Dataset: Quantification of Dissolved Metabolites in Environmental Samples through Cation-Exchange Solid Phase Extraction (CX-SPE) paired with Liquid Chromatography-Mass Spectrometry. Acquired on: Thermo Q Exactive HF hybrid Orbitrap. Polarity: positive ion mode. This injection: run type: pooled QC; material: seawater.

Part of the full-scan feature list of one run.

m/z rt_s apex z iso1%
155.154 795 2.6e4 - -
227.175 795 2.5e4 - -
157.170 795 1.3e4 - -
78.956 796 3.9e4 - -
198.950 798 1.6e4 - -
142.004 799 1.6e4 - -
167.154 800 1.4e4 - -
398.840 801 1.6e4 - -
380.874 802 1.9e4 - -
178.993 804 2.5e4 - -
200.975 804 2.2e4 - -
157.134 804 1.7e4 - -
101.079 804 1.3e4 - -
130.958 805 1.6e4 - -
67.030 805 1.3e4 - -
227.139 806 1.8e4 - -
62.049 806 1.4e4 - -
137.071 806 1.3e4 - -
296.052 807 3.7e4 - -
292.876 808 4.1e4 - -
202.934 808 3.1e4 - -
166.086 808 1.3e4 - -
274.057 809 1.6e4 - -
230.150 809 1.4e4 - -
317.997 809 1.3e4 - -
291.130 810 2.9e4 - -
186.912 810 2.3e4 - -
304.900 810 1.6e4 - -
275.278 810 1.4e4 - -
340.882 811 4.3e4 - -
226.905 811 2.4e4 - -
294.874 811 1.5e4 - -
356.881 811 1.4e4 - -
105.045 812 6.6e4 - -
250.892 812 3.3e4 - -
318.900 812 2.5e4 - -
184.920 812 2.1e4 - -
540.211 812 2.1e4 - -
402.016 812 1.6e4 - -
87.045 813 6.1e4 - -
